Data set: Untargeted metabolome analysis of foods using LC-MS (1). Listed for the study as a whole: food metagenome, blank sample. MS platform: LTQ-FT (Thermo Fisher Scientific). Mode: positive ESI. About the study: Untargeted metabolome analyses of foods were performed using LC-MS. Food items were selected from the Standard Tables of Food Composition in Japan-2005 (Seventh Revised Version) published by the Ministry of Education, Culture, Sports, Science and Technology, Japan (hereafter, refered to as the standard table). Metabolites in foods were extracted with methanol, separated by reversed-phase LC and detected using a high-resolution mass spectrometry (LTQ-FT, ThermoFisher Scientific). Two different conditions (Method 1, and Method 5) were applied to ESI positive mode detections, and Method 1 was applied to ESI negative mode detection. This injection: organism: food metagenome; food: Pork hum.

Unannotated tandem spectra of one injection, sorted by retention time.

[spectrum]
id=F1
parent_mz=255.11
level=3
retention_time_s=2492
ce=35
# Product m/z,height
137.02,393
145.07,41
148.94,30
156.99,35
165.00,51
169.20,25
181.07,40
185.12,71
199.02,1000
209.12,73
211.02,55
227.14,859
237.22,183
255.10,66

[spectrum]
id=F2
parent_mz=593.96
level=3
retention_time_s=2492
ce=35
# Product m/z,height
374.36,57
388.10,67
470.05,99
486.19,64
491.84,88
523.16,63
531.47,130
541.91,177
552.20,42
559.04,87
561.25,151
562.10,41
564.58,1000
566.29,42
577.84,138
580.23,152
583.45,85
584.67,255

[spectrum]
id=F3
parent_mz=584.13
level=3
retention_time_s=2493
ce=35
# Product m/z,height
540.33,288
560.85,1000
564.66,207

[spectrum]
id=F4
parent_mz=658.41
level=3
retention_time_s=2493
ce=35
# Product m/z,height
375.29,141
437.41,89
441.44,49
605.04,225
609.63,105
629.27,1000
633.58,978
634.35,59
636.16,60

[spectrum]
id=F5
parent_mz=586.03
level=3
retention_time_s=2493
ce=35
# Product m/z,height
216.79,125
295.06,215
367.06,70
368.46,149
373.01,88
395.17,407
425.63,649
426.65,81
453.25,135
483.82,1000
486.89,145
487.88,724
490.05,184
492.68,117
515.30,263
532.42,601
534.78,161
566.45,199

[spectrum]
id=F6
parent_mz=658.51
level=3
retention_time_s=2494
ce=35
# Product m/z,height
290.92,143
327.24,92
486.37,88
506.86,52
555.60,41
605.06,206
609.54,153
611.30,163
629.80,350
633.61,1000
634.81,46

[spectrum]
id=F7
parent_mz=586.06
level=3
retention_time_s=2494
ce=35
# Product m/z,height
176.86,56
242.05,327
297.40,191
359.67,457
368.02,101
368.75,116
395.12,385
425.71,963
427.29,97
455.26,50
455.94,628
483.22,76
520.14,1000
544.15,277
548.40,882
568.88,181

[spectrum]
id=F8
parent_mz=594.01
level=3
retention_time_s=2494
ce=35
# Product m/z,height
360.94,78
469.83,117
475.37,70
483.92,57
486.21,47
493.76,76
502.75,68
503.72,110
514.39,109
523.41,290
526.64,216
538.28,146
558.94,170
564.36,1000
565.24,140
574.91,105
584.51,199
586.84,102

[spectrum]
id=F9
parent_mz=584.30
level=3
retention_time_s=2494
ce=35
# Product m/z,height
208.27,48
224.19,510
247.28,190
265.54,78
343.36,155
369.42,151
537.15,283
562.78,855
564.48,1000
565.47,86

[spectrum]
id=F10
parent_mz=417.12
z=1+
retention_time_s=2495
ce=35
# Product m/z,height
255.05,1000

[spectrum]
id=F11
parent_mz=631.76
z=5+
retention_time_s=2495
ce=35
# Product m/z,height
508.23,203
582.40,151
585.93,605
607.34,429
653.88,215
658.39,1000
683.21,179
732.22,321
789.69,171
812.15,297
844.51,329
908.53,149
1930.33,354
1941.24,112
1943.62,132
1952.14,532
1969.21,157
1986.69,712

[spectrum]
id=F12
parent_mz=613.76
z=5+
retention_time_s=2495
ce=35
# Product m/z,height
564.49,71
584.32,77
586.46,39
590.47,88
593.99,773
701.61,69
705.49,110
713.43,59
717.93,372
725.73,45
730.47,131
737.54,54
740.38,42
742.19,1000
745.07,47
1927.68,40
1982.78,48
1999.94,50

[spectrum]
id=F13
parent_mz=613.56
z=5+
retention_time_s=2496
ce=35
# Product m/z,height
564.61,57
584.34,87
590.49,94
593.96,853
701.85,87
705.62,102
713.49,121
717.81,407
725.72,61
729.86,93
730.53,63
737.65,69
742.11,1000
1949.93,193
1957.17,70
1964.34,60
1993.74,75
1997.46,84

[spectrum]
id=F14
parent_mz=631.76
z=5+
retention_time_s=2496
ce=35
# Product m/z,height
508.24,193
586.04,693
607.32,450
650.09,112
653.62,125
654.26,219
658.46,1000
732.33,346
746.66,155
755.40,143
789.70,145
801.78,158
812.13,266
844.38,236
1971.92,500
1978.00,147
1982.73,170
1995.65,222

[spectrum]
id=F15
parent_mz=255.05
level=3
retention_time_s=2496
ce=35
# Product m/z,height
120.99,27
132.98,36
136.90,361
144.98,80
157.03,30
184.92,41
199.07,1000
209.20,27
210.78,57
227.16,438
237.10,257
255.19,52

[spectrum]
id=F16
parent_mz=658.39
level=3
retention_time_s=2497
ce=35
# Product m/z,height
196.99,21
554.49,51
600.24,77
604.95,33
609.73,381
629.07,530
633.72,1000

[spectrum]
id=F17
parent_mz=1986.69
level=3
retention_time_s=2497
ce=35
# Product m/z,height
1807.60,58
1891.88,28
1893.19,29
1917.19,87
1921.70,113
1924.75,112
1932.53,111
1945.63,64
1950.91,327
1956.13,190
1961.08,59
1963.87,30
1965.24,74
1970.43,105
1973.63,1000
1974.82,68
1980.33,40
1983.02,92

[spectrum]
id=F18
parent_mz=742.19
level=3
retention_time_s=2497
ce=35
# Product m/z,height
470.31,92
486.50,129
487.30,180
535.61,79
542.68,87
591.83,102
655.31,127
666.98,91
673.24,120
677.20,278
684.72,109
696.83,97
697.65,153
701.34,397
705.38,1000
706.09,516
730.23,133
733.14,362

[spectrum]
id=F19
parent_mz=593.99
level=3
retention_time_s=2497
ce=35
# Product m/z,height
260.95,36
359.92,81
373.93,115
493.29,29
518.11,104
519.79,157
523.52,259
532.74,24
542.45,367
543.75,37
555.94,106
558.89,194
559.70,206
564.64,1000
568.29,28
575.24,48
580.97,88
583.03,88

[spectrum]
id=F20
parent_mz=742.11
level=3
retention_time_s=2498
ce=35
# Product m/z,height
383.56,72
486.49,122
511.44,102
526.28,75
586.21,108
604.89,164
629.79,70
649.23,122
668.92,155
670.04,128
676.93,195
691.21,104
697.06,375
697.68,68
700.92,106
705.35,1000
713.50,82
733.13,172

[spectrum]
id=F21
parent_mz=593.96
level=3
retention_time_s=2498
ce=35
# Product m/z,height
185.33,70
277.03,58
431.93,57
469.90,105
496.57,62
503.06,355
523.54,190
526.64,121
541.71,65
555.32,151
558.06,50
558.97,311
561.28,241
564.47,1000
565.31,119
574.81,144
580.80,323
581.60,336

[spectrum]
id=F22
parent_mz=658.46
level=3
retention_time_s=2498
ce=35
# Product m/z,height
202.32,55
236.49,86
266.36,28
407.41,49
441.58,53
504.26,55
554.48,48
580.83,211
600.97,36
609.35,600
610.29,25
629.27,684
633.82,1000

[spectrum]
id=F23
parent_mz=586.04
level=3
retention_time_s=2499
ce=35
# Product m/z,height
164.21,37
248.37,21
296.43,47
368.97,115
395.35,397
396.07,103
407.88,49
455.47,182
483.79,682
488.08,1000
515.61,390
522.24,48
543.83,238

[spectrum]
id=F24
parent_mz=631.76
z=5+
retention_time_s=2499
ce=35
# Product m/z,height
508.24,198
585.95,468
607.37,371
650.25,216
653.79,256
658.46,1000
732.09,310
755.66,183
811.86,282
844.46,424
1944.93,385
1955.84,337
1981.23,251
1981.87,163
1984.51,191
1987.56,246
1988.76,339
1991.57,393

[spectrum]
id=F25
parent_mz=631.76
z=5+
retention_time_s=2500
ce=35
# Product m/z,height
508.18,120
582.40,111
586.07,351
607.39,204
621.40,55
650.26,80
654.13,73
658.49,656
682.97,63
732.28,324
746.77,61
789.72,108
812.21,212
844.45,189
1960.34,428
1996.17,88
1997.29,1000
1999.86,89

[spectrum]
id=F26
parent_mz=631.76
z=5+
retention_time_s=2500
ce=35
# Product m/z,height
586.09,709
607.38,258
658.44,1000
683.54,219
732.08,232
732.84,230
812.46,349
844.51,252
1946.81,277
1962.33,272
1965.68,453
1972.40,238
1980.63,673
1984.03,310
1988.49,195
1991.24,190
1995.77,434
1997.24,251

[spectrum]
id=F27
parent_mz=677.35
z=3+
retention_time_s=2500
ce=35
# Product m/z,height
499.42,516
500.10,133
549.10,153
605.55,90
660.33,79
666.03,140
666.68,90
844.81,1000
845.59,211
901.53,162
902.20,288
964.12,128
1907.46,117
1974.69,87
1980.89,81
1983.50,82
1994.61,152
1996.22,106

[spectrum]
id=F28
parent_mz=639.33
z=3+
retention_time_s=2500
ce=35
# Product m/z,height
499.36,376
500.06,132
549.12,210
563.58,393
605.69,217
628.23,80
672.28,37
679.20,185
722.41,57
723.21,70
796.31,163
844.59,1000
845.23,879
901.83,37
902.51,57
903.62,37
1875.09,53
1915.04,38

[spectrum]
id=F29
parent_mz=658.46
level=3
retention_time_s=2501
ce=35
# Product m/z,height
239.97,33
267.29,29
357.29,72
414.19,47
557.93,108
580.70,33
604.89,174
609.25,92
610.14,31
629.08,488
629.85,142
633.65,1000
644.31,70

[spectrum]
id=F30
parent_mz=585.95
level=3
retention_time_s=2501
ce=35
# Product m/z,height
242.00,98
243.22,222
303.29,278
354.88,1000
358.38,71
368.73,161
395.15,93
425.55,749
426.78,144
438.39,323
487.59,114
492.70,209

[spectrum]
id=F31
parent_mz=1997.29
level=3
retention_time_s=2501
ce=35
# Product m/z,height
1900.91,27
1927.36,110
1982.24,1000
1983.18,115
1986.61,34
1990.75,52
1994.20,38
1996.98,120

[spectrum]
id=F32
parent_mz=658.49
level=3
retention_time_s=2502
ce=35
# Product m/z,height
197.15,62
227.29,29
327.26,96
505.17,293
515.94,22
554.65,35
584.37,40
605.18,291
609.56,397
610.24,85
629.15,831
629.83,897
631.34,250
633.66,1000
634.94,161
635.57,228
649.47,62

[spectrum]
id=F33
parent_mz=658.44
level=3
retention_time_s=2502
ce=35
# Product m/z,height
266.34,29
304.20,82
496.62,31
554.60,81
561.00,52
604.87,121
629.27,822
630.11,91
633.78,1000
639.55,73
645.23,20

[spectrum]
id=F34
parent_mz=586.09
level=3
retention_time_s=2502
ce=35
# Product m/z,height
242.02,44
295.16,353
295.79,510
314.12,27
395.07,228
411.63,236
425.25,1000
471.70,66
483.59,786
486.10,77
488.35,599
489.47,420
493.24,83
494.73,86
515.45,166
544.06,673
548.42,392

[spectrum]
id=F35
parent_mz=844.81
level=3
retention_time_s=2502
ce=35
# Product m/z,height
499.30,308
500.13,237
546.52,234
592.33,405
593.22,210
663.43,207
673.52,339
679.75,145
691.42,250
713.67,296
722.58,133
781.48,134
801.22,193
818.93,218
823.69,343
828.00,159
829.92,168
835.79,1000

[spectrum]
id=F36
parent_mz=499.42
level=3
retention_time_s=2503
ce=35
# Product m/z,height
175.08,55
364.37,40
372.51,36
381.52,25
402.39,47
420.97,84
435.36,25
442.19,28
450.98,95
451.75,39
452.52,26
460.60,55
469.49,196
475.54,68
481.46,57
482.22,30
490.66,1000
491.48,148

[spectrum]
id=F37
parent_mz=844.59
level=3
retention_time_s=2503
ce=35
# Product m/z,height
429.20,318
453.36,373
499.55,510
546.45,440
549.39,347
564.16,291
592.47,395
593.40,368
673.36,310
679.18,581
691.45,960
781.35,250
801.06,304
823.49,733
824.49,878
827.05,353
835.53,1000
836.26,361

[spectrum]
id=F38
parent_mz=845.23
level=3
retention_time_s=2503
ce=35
# Product m/z,height
499.39,387
500.02,225
546.39,698
547.46,232
574.27,387
592.29,636
593.40,281
605.52,329
663.62,294
673.47,224
678.92,256
691.30,482
705.27,255
722.53,526
723.37,340
823.49,969
827.17,415
836.26,1000

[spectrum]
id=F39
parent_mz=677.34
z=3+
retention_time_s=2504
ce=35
# Product m/z,height
499.37,449
500.06,174
548.94,90
601.60,83
605.53,106
660.45,71
666.41,154
722.73,61
844.80,1000
845.65,158
901.84,390
902.71,81
964.01,71
964.74,76
1936.35,72
1954.14,182
1969.09,98
1980.89,166

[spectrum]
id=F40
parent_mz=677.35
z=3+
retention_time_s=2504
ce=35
# Product m/z,height
326.21,43
499.38,460
499.99,74
548.96,116
601.64,75
605.44,74
660.25,60
666.17,166
722.79,75
844.79,1000
901.81,366
964.26,127
999.35,55
1016.35,84
1895.15,109
1897.00,39
1977.52,50
1988.23,84

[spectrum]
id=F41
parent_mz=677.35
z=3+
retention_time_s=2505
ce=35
# Product m/z,height
499.56,663
549.06,136
605.64,107
660.62,75
666.21,285
722.72,69
844.83,1000
845.60,167
901.52,239
902.25,281
964.60,73
999.36,78
1942.87,95
1958.83,144
1982.24,225
1986.10,143
1994.76,562
1998.51,225

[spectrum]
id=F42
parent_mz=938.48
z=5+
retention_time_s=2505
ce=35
# Product m/z,height
871.67,267
887.47,113
900.60,142
906.95,99
909.45,706
915.70,108
920.43,1000
1044.32,110
1076.47,438
1125.56,239
1143.78,108
1144.42,472
1920.65,108
1948.03,108
1952.83,101
1961.56,476
1985.68,243
1989.17,399

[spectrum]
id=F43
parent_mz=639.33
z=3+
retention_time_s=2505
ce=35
# Product m/z,height
499.56,223
549.07,134
563.68,226
605.63,110
627.95,37
628.64,23
679.23,110
722.84,90
723.58,59
749.82,42
796.27,74
844.80,1000
845.64,176
902.37,45
907.21,23
1867.78,41
1874.02,25

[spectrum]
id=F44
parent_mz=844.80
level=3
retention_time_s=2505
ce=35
# Product m/z,height
332.27,322
348.28,350
429.10,478
447.38,332
491.19,326
499.45,483
546.46,365
549.13,365
564.04,271
592.35,949
667.27,383
673.22,615
691.49,919
692.59,263
712.34,290
823.58,1000
827.35,313
835.77,959

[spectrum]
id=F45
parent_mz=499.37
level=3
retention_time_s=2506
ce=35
# Product m/z,height
294.31,34
337.64,61
379.77,33
382.37,36
393.86,112
402.45,242
404.27,45
421.27,141
442.88,88
450.80,301
451.42,145
452.15,99
460.70,88
469.38,157
481.47,162
490.65,1000
491.44,144
492.22,50

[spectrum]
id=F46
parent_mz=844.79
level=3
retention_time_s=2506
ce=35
# Product m/z,height
452.33,390
490.50,422
499.50,534
546.20,372
549.09,437
564.33,343
592.39,908
673.32,301
691.34,328
713.64,279
722.68,394
801.60,457
820.80,273
823.39,1000
826.73,389
827.42,262
835.75,967
836.49,332

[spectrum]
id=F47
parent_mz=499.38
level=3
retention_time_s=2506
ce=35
# Product m/z,height
175.10,82
363.64,75
384.69,144
385.96,41
402.19,87
421.10,183
424.53,67
433.66,69
442.50,119
450.71,322
452.45,83
456.05,42
469.38,315
473.48,49
476.14,98
481.94,246
490.38,440
491.03,1000

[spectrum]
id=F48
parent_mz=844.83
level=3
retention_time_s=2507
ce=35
# Product m/z,height
461.36,201
499.55,228
548.96,332
564.53,164
592.40,271
673.28,251
678.97,241
691.43,292
692.44,236
713.55,182
722.56,332
815.74,209
823.38,675
824.66,249
827.43,624
829.99,171
835.63,780
836.27,1000

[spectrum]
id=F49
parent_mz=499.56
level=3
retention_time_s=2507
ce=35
# Product m/z,height
393.75,152
394.43,31
402.40,48
420.98,53
442.37,32
451.03,252
452.36,41
453.26,58
456.34,32
469.42,278
470.26,49
473.83,47
476.79,50
482.51,41
484.27,83
490.69,1000
491.35,147
492.30,31

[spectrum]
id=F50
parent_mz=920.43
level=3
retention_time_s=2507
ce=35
# Product m/z,height
440.37,158
546.42,710
550.86,71
552.48,391
582.43,93
652.59,119
664.32,1000
721.84,131
761.71,218
763.03,242
847.79,356
852.49,391
874.52,452
910.16,356

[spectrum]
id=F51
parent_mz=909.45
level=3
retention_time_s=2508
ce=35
# Product m/z,height
271.18,382
418.99,471
481.22,139
574.04,243
768.21,218
801.33,391
831.52,952
832.79,691
853.57,145
859.84,643
866.10,702
871.62,178
875.78,271
876.41,1000
881.25,267
888.34,779
893.60,240
894.41,149

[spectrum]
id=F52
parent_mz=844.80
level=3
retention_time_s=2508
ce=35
# Product m/z,height
461.26,134
499.24,454
523.19,138
546.53,278
558.08,186
592.49,697
691.36,167
692.52,297
713.90,229
722.78,496
780.22,140
788.12,342
796.00,132
820.85,194
822.64,179
823.37,481
824.80,137
835.72,1000

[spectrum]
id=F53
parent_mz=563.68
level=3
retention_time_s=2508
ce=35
# Product m/z,height
175.28,125
216.99,144
245.27,1000
246.18,42
286.43,60
429.46,127
476.54,617
499.91,989
534.44,653
548.94,636
549.67,145

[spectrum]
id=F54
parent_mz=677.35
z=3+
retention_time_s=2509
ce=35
# Product m/z,height
499.44,684
549.07,165
605.63,94
666.28,219
722.55,67
796.38,58
844.80,1000
845.64,125
901.79,475
902.59,103
963.86,97
964.48,109
999.38,58
1016.47,61
1033.50,46
1924.81,63
1962.78,62
1964.08,79

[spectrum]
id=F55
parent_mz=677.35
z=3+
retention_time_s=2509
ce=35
# Product m/z,height
229.08,39
326.26,46
499.46,471
548.90,84
601.70,69
605.47,85
666.19,143
722.68,49
844.78,1000
901.79,384
963.97,84
964.69,51
1016.37,59
1033.55,46
1868.62,59
1961.80,49
1984.67,47
1997.70,72

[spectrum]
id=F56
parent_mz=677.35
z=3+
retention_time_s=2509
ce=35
# Product m/z,height
499.40,729
500.02,434
549.05,248
605.60,123
665.93,139
666.57,230
844.56,680
845.34,1000
901.82,652
902.74,165
964.13,182
1955.12,104
1961.40,149
1972.50,191
1974.69,165
1977.22,145
1990.77,105
1998.11,117

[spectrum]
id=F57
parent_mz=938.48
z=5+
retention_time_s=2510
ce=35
# Product m/z,height
879.41,127
909.48,326
911.45,169
915.71,250
920.30,767
1076.45,329
1125.55,317
1137.61,151
1143.88,253
1144.57,198
1921.14,126
1926.36,364
1928.86,202
1933.36,172
1951.01,568
1953.92,271
1969.85,536
1977.39,1000

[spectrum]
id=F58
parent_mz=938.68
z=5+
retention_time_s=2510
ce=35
# Product m/z,height
871.78,184
909.38,1000
915.63,167
916.82,357
920.45,712
921.19,88
981.41,111
1026.18,248
1072.29,88
1076.63,593
1118.85,81
1121.19,159
1125.60,317
1144.09,82
1144.69,129
1958.37,98
1989.66,125
1999.04,123

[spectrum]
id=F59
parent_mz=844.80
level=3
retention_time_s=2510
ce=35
# Product m/z,height
479.17,407
491.10,352
499.69,751
546.36,972
574.39,235
592.35,1000
673.43,250
674.44,342
691.41,412
692.49,274
713.85,231
722.73,910
723.52,230
822.95,239
823.64,656
827.69,233
835.57,868
836.31,997

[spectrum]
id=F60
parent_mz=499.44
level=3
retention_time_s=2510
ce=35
# Product m/z,height
305.18,38
363.12,27
393.73,31
402.49,56
442.30,92
442.96,53
451.00,274
452.24,80
453.35,28
455.83,56
460.42,34
467.50,30
469.20,284
469.92,62
482.21,196
483.00,58
490.70,1000
491.48,168

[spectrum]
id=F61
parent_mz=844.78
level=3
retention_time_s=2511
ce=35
# Product m/z,height
314.27,210
442.41,167
450.24,184
450.90,502
490.85,196
499.31,369
546.41,569
564.44,375
592.35,354
663.45,249
664.50,258
673.54,386
685.41,158
691.60,433
786.53,256
820.60,261
823.79,442
836.14,1000

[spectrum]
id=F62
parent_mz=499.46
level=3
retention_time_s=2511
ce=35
# Product m/z,height
175.13,71
363.32,67
402.57,113
421.82,183
434.22,44
442.43,225
450.96,262
452.28,77
460.60,107
469.29,331
470.16,59
476.35,56
476.99,54
481.47,71
482.47,69
485.10,64
490.32,778
491.03,1000

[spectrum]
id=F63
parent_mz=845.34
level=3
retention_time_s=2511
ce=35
# Product m/z,height
452.37,129
461.15,114
491.10,172
499.35,188
546.50,298
575.27,110
592.28,337
647.57,102
673.30,203
679.11,193
691.24,163
722.39,93
723.21,226
823.53,349
824.34,145
826.89,110
835.91,1000
836.70,139

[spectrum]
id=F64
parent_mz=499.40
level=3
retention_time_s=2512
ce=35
# Product m/z,height
393.78,181
412.26,75
421.53,156
425.70,51
442.53,82
450.83,338
451.59,130
452.42,88
453.36,63
460.29,62
465.83,44
469.33,213
470.36,134
481.50,131
482.49,58
484.35,48
490.59,1000
491.37,311

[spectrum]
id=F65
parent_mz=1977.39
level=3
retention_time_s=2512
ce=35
# Product m/z,height
1831.99,73
1872.80,540
1911.52,643
1913.20,80
1922.48,156
1925.45,323
1935.50,120
1938.28,214
1942.21,117
1947.38,81
1950.19,123
1959.76,1000
1965.82,235
1966.58,100
1971.08,98
1972.30,142
1975.11,116
1977.53,219

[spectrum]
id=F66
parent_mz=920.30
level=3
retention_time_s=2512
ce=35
# Product m/z,height
365.89,1000
872.08,454
909.72,554

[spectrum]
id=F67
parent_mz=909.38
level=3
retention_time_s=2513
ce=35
# Product m/z,height
769.32,131
780.75,77
791.64,74
800.89,274
806.27,111
823.50,63
838.90,328
848.67,63
854.61,65
856.91,83
862.30,51
865.87,101
870.86,59
871.70,1000
876.28,544
877.90,47
892.01,121
898.20,57

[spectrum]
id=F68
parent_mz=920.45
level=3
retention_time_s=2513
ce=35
# Product m/z,height
310.28,359
784.24,614
871.62,712
909.76,1000

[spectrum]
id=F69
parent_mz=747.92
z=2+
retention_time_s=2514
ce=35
# Product m/z,height
515.47,50
624.47,57
644.44,38
654.19,44
663.05,1000
730.89,50
737.37,53
871.62,93
963.25,40
970.63,42
980.53,29
1094.50,22
1099.76,31
1190.66,44
1207.68,32
1303.51,45
1320.78,48

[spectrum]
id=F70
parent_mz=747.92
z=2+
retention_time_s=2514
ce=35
# Product m/z,height
288.19,30
515.47,39
624.45,57
654.62,53
663.15,1000
664.13,46
730.81,46
737.41,75
834.46,28
871.56,97
872.51,24
970.60,30
971.74,28
1190.60,25
1207.56,39
1303.58,39
1320.75,36
1321.72,28

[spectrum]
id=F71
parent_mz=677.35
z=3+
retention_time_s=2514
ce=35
# Product m/z,height
499.51,561
548.89,96
576.46,232
605.66,80
660.20,67
666.17,146
722.72,69
778.06,154
779.05,63
796.28,81
844.77,1000
901.73,312
964.19,90
1016.48,47
1965.25,48
1983.02,69
1990.63,64
1993.19,50

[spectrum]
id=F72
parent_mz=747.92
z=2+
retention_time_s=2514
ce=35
# Product m/z,height
515.50,47
624.47,43
625.51,31
644.49,43
654.69,55
662.98,237
663.59,1000
731.35,60
737.46,57
738.55,53
871.62,55
872.65,66
980.56,26
981.54,27
1191.64,26
1208.66,32
1304.52,32
1321.63,47

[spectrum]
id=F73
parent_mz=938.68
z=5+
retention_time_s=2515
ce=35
# Product m/z,height
871.82,182
909.39,1000
916.83,339
920.46,669
981.47,129
1026.05,167
1076.46,579
1121.04,194
1125.62,537
1144.08,119
1363.70,106
1858.02,120
1932.26,107
1933.78,381
1942.91,100
1980.86,650
1986.61,546
1989.67,191

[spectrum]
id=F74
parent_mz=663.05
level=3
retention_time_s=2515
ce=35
# Product m/z,height
226.11,99
340.30,44
355.29,387
454.40,88
515.47,190
516.54,87
521.61,48
539.56,55
567.28,118
605.38,196
611.17,62
614.29,81
615.49,48
619.44,50
644.50,273
645.48,1000
654.18,433
654.79,61
